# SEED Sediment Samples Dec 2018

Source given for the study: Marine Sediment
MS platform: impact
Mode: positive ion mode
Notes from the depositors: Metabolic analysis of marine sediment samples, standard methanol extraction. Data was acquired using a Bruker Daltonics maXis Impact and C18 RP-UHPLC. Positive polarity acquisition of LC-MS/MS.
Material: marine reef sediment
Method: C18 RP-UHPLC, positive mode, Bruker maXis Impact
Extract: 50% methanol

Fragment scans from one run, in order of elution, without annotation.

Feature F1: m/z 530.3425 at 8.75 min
+++, above 25% of base peak | 530.3420
+, below 5% | 89.0596, 97.1025, 158.9612, 200.9521, 226.9532, 337.3152, 338.3138

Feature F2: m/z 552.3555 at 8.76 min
+++, above 25% of base peak | 552.3545
++, 5-25% | 550.6269
+, below 5% | 80.9497, 216.9236

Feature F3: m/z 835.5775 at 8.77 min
+++, above 25% of base peak | 835.5750
++, 5-25% | 833.5588
+, below 5% | 158.9647, 226.9510

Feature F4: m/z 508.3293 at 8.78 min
+++, above 25% of base peak | 508.3288
+, below 5% | 184.8878

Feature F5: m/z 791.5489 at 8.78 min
+++, above 25% of base peak | 791.5490
+, below 5% | 789.5344

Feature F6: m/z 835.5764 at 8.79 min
+++, above 25% of base peak | 835.5749
++, 5-25% | 226.9516, 362.9250, 430.9160, 833.5564
+, below 5% | 90.9758, 158.9620, 200.9527, 362.8525, 813.1912, 819.0032

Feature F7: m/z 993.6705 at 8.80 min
+++, above 25% of base peak | 993.6674
++, 5-25% | 226.9525
+, below 5% | 158.9638, 200.9506, 310.9296, 336.9314, 379.9173, 446.9089, 447.8982, 456.8460, 514.8922, 582.7845, 582.8832, 801.5872, 991.6046

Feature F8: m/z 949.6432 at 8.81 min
+++, above 25% of base peak | 949.6426
+, below 5% | 90.9771, 158.9640, 200.9498, 226.9512, 227.9505, 336.9249, 337.3181, 404.9146, 410.8708, 472.9026

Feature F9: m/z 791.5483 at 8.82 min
+++, above 25% of base peak | 789.5330, 791.5458
++, 5-25% | 158.9638, 200.9510, 226.9501
+, below 5% | 90.9748, 216.9221, 320.8659, 336.9328, 769.1470, 788.4753

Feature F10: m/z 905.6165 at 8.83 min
+++, above 25% of base peak | 905.6166
+, below 5% | 158.9646, 226.9518, 362.9264

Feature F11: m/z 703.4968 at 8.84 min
+++, above 25% of base peak | 703.4965
+, below 5% | 158.9639, 226.9504, 700.4520

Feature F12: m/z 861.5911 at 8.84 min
+++, above 25% of base peak | 861.5906
+, below 5% | 226.9519, 837.8511

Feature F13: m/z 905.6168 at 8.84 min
+++, above 25% of base peak | 905.6179
++, 5-25% | 226.9476
+, below 5% | 90.9765, 158.9615, 294.9341, 362.9250, 430.9120, 903.6021

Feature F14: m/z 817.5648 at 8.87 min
+++, above 25% of base peak | 817.5644
+, below 5% | 200.9524, 218.9206, 226.9518

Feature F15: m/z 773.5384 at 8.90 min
+++, above 25% of base peak | 773.5392
++, 5-25% | 226.9524
+, below 5% | 158.9635, 200.9511, 294.9334, 329.2451, 362.9247, 634.1520, 635.1495, 749.7831, 771.5300

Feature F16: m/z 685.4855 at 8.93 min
+++, above 25% of base peak | 685.4859
+, below 5% | 216.9243, 226.9518, 280.8925, 670.6591, 683.4301

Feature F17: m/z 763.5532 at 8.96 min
+++, above 25% of base peak | 226.9517, 763.5550
++, 5-25% | 158.9649, 216.9209, 730.4877, 739.7975
+, below 5% | 200.9496, 218.9187, 232.9134, 352.8963, 362.9280, 420.8898, 730.9838, 739.4550

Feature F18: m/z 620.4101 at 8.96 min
+++, above 25% of base peak | 477.9898, 540.0063, 558.0181
++, 5-25% | 289.9444, 331.9522, 351.9611, 393.9706, 413.9765, 415.9707, 455.9868, 475.9933, 478.9831, 541.0092, 620.4103
+, below 5% | 311.9459, 333.9479, 353.9583, 395.9609

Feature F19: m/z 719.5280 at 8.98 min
+++, above 25% of base peak | 719.5275
+, below 5% | 158.9626, 174.9536, 200.9503, 216.9265, 226.9546, 310.8370, 310.9245, 320.8620, 378.9082, 388.8592, 446.8093, 446.9005, 686.4545, 686.9622, 687.4553, 695.4255, 717.4791

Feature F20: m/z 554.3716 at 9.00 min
+++, above 25% of base peak | 552.3561, 552.8591, 554.3718
++, 5-25% | 216.9236, 226.9547, 551.6284, 552.6412
+, below 5% | 80.9459, 158.9644, 184.8908, 242.8470, 550.6285

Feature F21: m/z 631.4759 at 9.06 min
+++, above 25% of base peak | 631.4758
++, 5-25% | 226.9543
+, below 5% | 158.9612, 200.9535, 226.8780, 294.8617, 310.9245, 429.2902, 561.1240

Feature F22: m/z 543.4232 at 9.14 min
+++, above 25% of base peak | 543.4240
++, 5-25% | 200.9514
+, below 5% | 64.9761, 90.9755, 158.9644, 184.8890, 216.9199, 218.9253, 226.8777, 226.9475, 252.8757, 256.2632, 283.2687, 284.2932, 294.8629, 320.8600, 540.5352

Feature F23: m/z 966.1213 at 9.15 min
+++, above 25% of base peak | 158.9623, 226.9510, 966.1196
++, 5-25% | 140.0690, 200.9505, 216.9230, 294.9464, 352.9172, 362.9197, 420.8955, 426.8328, 430.9177, 556.8787, 899.5761, 900.0641, 900.1043, 900.5829, 963.6525

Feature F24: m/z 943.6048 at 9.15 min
+++, above 25% of base peak | 226.9525, 943.6071
++, 5-25% | 90.9755, 158.9628, 200.9523, 216.9236, 336.9225, 877.5847, 878.0646
+, below 5% | 906.5802

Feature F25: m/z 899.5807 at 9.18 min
+++, above 25% of base peak | 226.9491, 899.5798
++, 5-25% | 158.9623, 200.9521, 216.9192, 218.9130, 352.8994, 394.8787, 420.8846, 430.9022, 488.8849, 556.8665, 624.8585, 692.8498, 750.9504, 833.5452, 863.0690, 863.5790

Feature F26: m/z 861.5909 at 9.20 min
+++, above 25% of base peak | 861.5911
+, below 5% | 90.9775, 158.9633, 199.1702, 200.9491, 216.9215, 226.9514, 320.8626, 336.9207, 362.9273, 388.8581, 420.9026, 456.8416, 520.8226, 524.8338, 857.5413

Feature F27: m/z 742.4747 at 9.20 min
+++, above 25% of base peak | 200.9506, 336.9260, 742.4747
++, 5-25% | 128.9531, 158.9625, 216.9227, 226.9516, 227.1956, 284.8157, 404.9145, 472.8961, 719.4529
+, below 5% | 264.9265, 718.7800, 719.1121

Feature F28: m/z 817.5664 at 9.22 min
+++, above 25% of base peak | 817.5637
+, below 5% | 90.9774, 158.9640, 174.9516, 200.9545, 216.9210, 218.9165, 226.9501, 342.8675, 352.9016, 420.8968

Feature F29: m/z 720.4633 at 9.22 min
+++, above 25% of base peak | 720.4639
++, 5-25% | 158.9653, 174.9511, 200.9500, 226.9512, 320.8640, 378.9139, 718.7896
+, below 5% | 90.9752, 227.2015, 242.9396, 252.8780, 271.2296, 310.8350, 310.9277, 321.8610, 388.8495, 446.8108

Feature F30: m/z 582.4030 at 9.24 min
+++, above 25% of base peak | 582.4011
++, 5-25% | 90.9761, 158.9654, 184.8900, 242.8472, 252.8775, 310.8319
+, below 5% | 140.0708, 579.4539

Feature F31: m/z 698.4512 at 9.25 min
+++, above 25% of base peak | 698.4500
++, 5-25% | 226.9506
+, below 5% | 90.9760, 158.9641, 200.9522, 216.9257, 227.1990, 294.8617, 362.8557, 362.9250, 675.0869, 675.4196, 696.4459

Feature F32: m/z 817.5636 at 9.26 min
+++, above 25% of base peak | 226.9504, 817.5627
++, 5-25% | 90.9806, 158.9636, 174.9548, 200.9530, 216.9215, 336.9207, 352.9105, 378.9150, 410.8732, 420.8844
+, below 5% | 242.9422, 310.9342

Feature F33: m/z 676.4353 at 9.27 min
+++, above 25% of base peak | 676.4358
++, 5-25% | 200.9519
+, below 5% | 90.9750, 158.9622, 201.9538, 216.9266, 218.9182, 226.9507, 227.2008, 336.9253, 642.4304, 656.0771, 656.4083, 674.7602

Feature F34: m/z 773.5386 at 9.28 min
+++, above 25% of base peak | 773.5386
++, 5-25% | 226.9517
+, below 5% | 90.9773, 158.9640, 200.9508, 216.9208, 227.9551, 232.9088, 252.8761, 310.8376, 336.9328, 362.8495, 362.9243, 368.8845, 430.9150, 742.4678, 742.9733, 771.4819

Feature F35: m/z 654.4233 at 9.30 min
+++, above 25% of base peak | 654.4220
+, below 5% | 90.9774, 158.9643, 200.9523, 216.9201, 226.9521, 227.1988, 228.2028, 252.8778, 554.3377

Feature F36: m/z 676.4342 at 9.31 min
+++, above 25% of base peak | 200.9519, 336.9251, 676.4412
++, 5-25% | 158.9624, 226.9494, 404.9108, 674.7599
+, below 5% | 216.9267, 673.4443

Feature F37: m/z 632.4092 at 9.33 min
+++, above 25% of base peak | 632.4095
+, below 5% | 158.9640, 200.9520, 226.8739, 226.9513, 227.2003, 228.2062, 612.3868

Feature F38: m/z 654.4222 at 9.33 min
+++, above 25% of base peak | 654.4213
++, 5-25% | 158.9637, 200.9507, 216.9227, 226.9510, 252.8778
+, below 5% | 90.9766, 174.9456, 218.9177, 227.2029, 612.3804

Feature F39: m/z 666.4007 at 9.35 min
+++, above 25% of base peak | 200.9522, 632.4076, 632.9095, 633.4104
++, 5-25% | 158.9602, 226.9494, 311.2915, 326.8944, 336.9272, 633.9148, 663.4285, 664.4421
+, below 5% | 359.0381, 414.7739, 495.2574

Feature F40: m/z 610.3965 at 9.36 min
+++, above 25% of base peak | 610.3960
++, 5-25% | 200.9514
+, below 5% | 64.9780, 158.9634, 227.1998, 336.9245

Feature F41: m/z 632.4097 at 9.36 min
+++, above 25% of base peak | 632.4101
++, 5-25% | 158.9642, 226.9515, 362.8499
+, below 5% | 90.9777, 200.9514, 226.8733, 227.1991, 294.8658, 362.9340

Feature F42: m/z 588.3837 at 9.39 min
+++, above 25% of base peak | 588.3834
+, below 5% | 200.9525, 227.1997

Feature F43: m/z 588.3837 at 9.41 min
+++, above 25% of base peak | 588.3835
+, below 5% | 184.8894, 200.9518, 227.1998

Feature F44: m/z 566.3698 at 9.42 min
+++, above 25% of base peak | 566.3701
+, below 5% | 158.9633, 226.9507, 227.1991

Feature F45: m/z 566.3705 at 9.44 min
+++, above 25% of base peak | 566.3702
+, below 5% | 158.9623, 226.9502, 227.2003

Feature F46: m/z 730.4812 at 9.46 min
+++, above 25% of base peak | 226.9517, 730.4822
++, 5-25% | 90.9763, 158.9632, 200.9509, 216.9200, 218.9223, 252.8744, 320.8671, 388.8471, 456.8314, 581.3609, 581.8637
+, below 5% | 326.8979, 404.9088

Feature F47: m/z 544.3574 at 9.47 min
+++, above 25% of base peak | 544.3574
+, below 5% | 184.8891, 200.9506, 216.9214, 227.2002

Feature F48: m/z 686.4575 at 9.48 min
+++, above 25% of base peak | 686.4580
++, 5-25% | 158.9630, 200.9480, 216.9217, 218.9226, 226.9525, 537.3352, 537.8287
+, below 5% | 140.0676, 352.8989, 538.3344, 684.4397

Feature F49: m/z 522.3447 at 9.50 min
+++, above 25% of base peak | 522.3436
+, below 5% | 90.9753, 184.8872, 200.9491, 227.1983, 242.8393, 252.8742, 320.8612

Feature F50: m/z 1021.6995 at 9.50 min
+++, above 25% of base peak | 1021.6995
+, below 5% | 226.9524

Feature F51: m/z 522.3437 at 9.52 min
+++, above 25% of base peak | 252.8754, 522.3417
++, 5-25% | 64.9768, 80.9471, 158.9627, 184.8871, 190.9232, 200.9505, 320.8631

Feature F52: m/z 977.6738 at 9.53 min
+++, above 25% of base peak | 977.6731

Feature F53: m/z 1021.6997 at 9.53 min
+++, above 25% of base peak | 1021.6993
++, 5-25% | 158.9610, 226.9501, 614.8262
+, below 5% | 90.9754, 200.9510, 216.9348, 310.9318, 336.9312, 352.9117, 362.9207, 378.9137, 446.9019, 514.8813, 582.8661, 977.6760, 978.6750

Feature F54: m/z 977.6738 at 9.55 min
+++, above 25% of base peak | 977.6736
+, below 5% | 226.9503

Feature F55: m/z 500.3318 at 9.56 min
+++, above 25% of base peak | 90.9761, 158.9631, 184.8875, 226.9514
++, 5-25% | 182.8931, 185.8846, 252.8740, 320.8651, 500.3297
+, below 5% | 226.8783, 294.8649

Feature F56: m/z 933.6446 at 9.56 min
+++, above 25% of base peak | 933.6478

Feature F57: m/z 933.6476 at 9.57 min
+++, above 25% of base peak | 933.6478
+, below 5% | 227.1996

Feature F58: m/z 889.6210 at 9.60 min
+++, above 25% of base peak | 889.6219

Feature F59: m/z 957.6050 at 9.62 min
+++, above 25% of base peak | 889.6213, 890.6229
++, 5-25% | 226.9511, 891.6323
+, below 5% | 158.9646, 216.9230, 892.6305, 953.6819, 954.6929

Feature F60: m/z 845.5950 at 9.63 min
+++, above 25% of base peak | 845.5953

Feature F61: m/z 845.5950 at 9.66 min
+++, above 25% of base peak | 845.5951

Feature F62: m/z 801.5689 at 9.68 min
+++, above 25% of base peak | 801.5688

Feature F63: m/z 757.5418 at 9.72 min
+++, above 25% of base peak | 757.5427
+, below 5% | 226.9506

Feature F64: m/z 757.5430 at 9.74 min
+++, above 25% of base peak | 757.5432
+, below 5% | 226.9510

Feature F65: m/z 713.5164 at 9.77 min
+++, above 25% of base peak | 713.5164
+, below 5% | 200.9499

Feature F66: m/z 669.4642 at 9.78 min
+++, above 25% of base peak | 158.9611, 200.9517, 226.9494, 669.4651
++, 5-25% | 90.9756, 128.9518, 206.8942, 216.9250, 227.9533, 311.2917, 336.9272, 667.4136
+, below 5% | 218.9213, 310.9235, 362.9240

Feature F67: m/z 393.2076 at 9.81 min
+++, above 25% of base peak | 393.2095
++, 5-25% | 90.9763, 184.8898
+, below 5% | 158.9669

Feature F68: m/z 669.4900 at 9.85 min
+++, above 25% of base peak | 669.4913
++, 5-25% | 158.9644, 200.9517, 226.9511
+, below 5% | 90.9769, 174.9529, 216.9239, 258.9096, 311.2926, 326.8962, 336.9252, 368.8859, 394.8850, 446.8967, 667.4107

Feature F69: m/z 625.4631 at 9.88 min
+++, above 25% of base peak | 622.0285, 623.0314, 625.4634
++, 5-25% | 158.9641, 216.9210, 226.9498, 540.0046
+, below 5% | 475.9909, 477.9901, 541.0115, 558.0154

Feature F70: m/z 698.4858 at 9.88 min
+++, above 25% of base peak | 226.9512, 698.4807
++, 5-25% | 90.9763, 158.9623, 200.9516, 216.9238, 218.9240, 294.9370, 362.9250
+, below 5% | 174.9529, 232.9119, 284.9160, 294.8628, 310.9333, 362.8494, 430.9137, 695.4584

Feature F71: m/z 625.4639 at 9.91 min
+++, above 25% of base peak | 622.0272
++, 5-25% | 226.9515, 477.9849, 540.0045, 558.0173, 623.0314, 625.4648
+, below 5% | 158.9633, 216.9238

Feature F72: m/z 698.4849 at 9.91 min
+++, above 25% of base peak | 158.9636, 226.9507, 698.4840
++, 5-25% | 90.9766, 200.9505, 218.9196, 294.9399, 362.9242
+, below 5% | 216.9205, 227.9557, 368.8897, 430.9057

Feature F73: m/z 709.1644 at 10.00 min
+++, above 25% of base peak | 200.9510, 226.9521, 707.4626, 709.1670
++, 5-25% | 90.9771, 158.9611, 174.9499, 216.9216, 218.9182, 234.9007, 242.9393, 268.9408, 336.9269, 368.8844, 378.9113, 446.8922, 504.8859, 707.1723

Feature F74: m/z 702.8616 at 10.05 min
+++, above 25% of base peak | 158.9623, 226.9509
++, 5-25% | 90.9760, 200.9518, 362.9245, 430.9156
+, below 5% | 227.9531, 336.9221
